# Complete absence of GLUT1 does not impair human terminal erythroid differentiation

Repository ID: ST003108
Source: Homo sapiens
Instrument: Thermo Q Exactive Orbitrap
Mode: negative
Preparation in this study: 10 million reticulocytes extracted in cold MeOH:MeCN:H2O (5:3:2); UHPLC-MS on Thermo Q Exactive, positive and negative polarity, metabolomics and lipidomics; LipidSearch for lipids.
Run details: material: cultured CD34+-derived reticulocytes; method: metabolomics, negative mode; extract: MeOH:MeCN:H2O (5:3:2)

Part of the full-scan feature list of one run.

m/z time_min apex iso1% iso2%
622.3343 1.89 8.4e3 - -
378.2412 1.90 5.4e4 23 -
247.1699 1.90 4.2e4 - -
261.0253 1.90 3.6e4 - -
305.0322 1.90 3.2e4 22 -
449.1292 1.90 2.9e4 35 -
305.0792 1.90 2.8e4 - -
417.2297 1.90 2.0e4 - -
383.0096 1.90 1.8e4 25 -
291.2000 1.90 1.2e4 - -
304.0359 1.90 1.1e4 - -
315.0986 1.90 1.1e4 - -
295.0502 1.90 8.9e3 - -
448.1329 1.90 8.8e3 - -
337.1646 1.90 8.3e3 - -
256.8460 1.90 7.7e3 - -
275.1684 1.90 7.4e3 - -
329.1604 1.90 7.3e3 - -
271.1551 1.90 6.7e3 - -
125.0957 1.90 5.8e3 - -
349.0729 1.90 4.5e3 - -
531.2725 1.91 3.7e4 - -
325.1655 1.91 3.1e4 - -
351.1195 1.91 2.5e4 - -
281.1756 1.91 2.1e4 - -
150.0006 1.91 1.8e4 - -
419.2469 1.91 7.9e3 - -
529.2783 1.91 5.8e3 - -
204.1101 1.91 5.0e3 - -
251.1648 1.91 4.3e3 - -
279.1633 1.92 6.2e4 - -
507.2722 1.92 5.0e4 - -
197.0810 1.92 3.1e4 - -
411.0935 1.92 2.6e4 - -
369.1270 1.92 2.4e4 - -
395.1297 1.92 1.3e4 - -
238.9122 1.92 1.3e4 - -
153.0908 1.92 1.1e4 - -
395.2391 1.92 8.4e3 - -
316.8899 1.92 8.0e3 - -
255.1963 1.92 6.1e3 - -
132.8664 1.92 5.5e3 - -
327.2174 1.92 5.3e3 - -
253.2169 1.92 5.1e3 - -
215.1645 1.93 5.8e4 - -
177.0909 1.93 3.6e4 - -
535.3062 1.93 3.4e4 - -
211.0968 1.93 3.1e4 - -
207.1052 1.93 2.8e4 - -
167.1065 1.93 2.6e4 - -
649.1420 1.93 1.6e4 - -
205.1064 1.93 1.6e4 - -
329.2879 1.93 1.4e4 - -
673.1862 1.93 1.4e4 - -
211.1264 1.93 1.3e4 - -
556.3175 1.93 1.1e4 - -
583.3359 1.93 9.2e3 - -
85.0279 1.93 9.0e3 - -
775.2728 1.93 8.4e3 - -
337.1843 1.93 7.8e3 - -
271.1913 1.93 7.4e3 - -
262.0253 1.93 7.4e3 - -
273.0750 1.93 7.3e3 - -
155.1065 1.93 7.1e3 - -
251.1126 1.93 6.4e3 - -
382.0133 1.93 6.0e3 - -
503.1080 1.93 5.3e3 - -
171.0652 1.93 4.8e3 - -
341.2512 1.93 4.3e3 - -
219.0870 1.93 4.3e3 - -
393.1715 1.94 5.0e4 - -
557.2878 1.94 4.4e4 - -
150.8882 1.94 4.4e4 - -
533.2886 1.94 3.6e4 - -
425.1094 1.94 2.8e4 - -
197.8070 1.94 2.8e4 - -
243.1597 1.94 2.3e4 - -
495.2592 1.94 2.2e4 27 -
195.8098 1.94 2.0e4 - -
183.0117 1.94 1.7e4 - -
152.8853 1.94 1.3e4 - -
255.1598 1.94 1.2e4 - -
199.8040 1.94 1.1e4 - -
118.8982 1.94 9.7e3 - -
162.9125 1.94 7.7e3 - -
305.2149 1.94 5.9e3 - -
355.2309 1.94 5.7e3 - -
140.9848 1.94 5.4e3 - -
165.0181 1.94 4.5e3 - -
277.1442 1.95 4.2e4 - -
537.3217 1.95 3.0e4 - -
421.2262 1.95 2.1e4 - -
323.1896 1.95 1.5e4 - -
211.1332 1.95 1.2e4 - -
235.1334 1.95 7.7e3 - -
509.2880 1.95 5.3e4 23 -
457.2440 1.95 4.5e4 - -
407.2803 1.95 4.1e4 - -
257.1754 1.95 3.9e4 - -
559.3036 1.95 3.7e4 - -
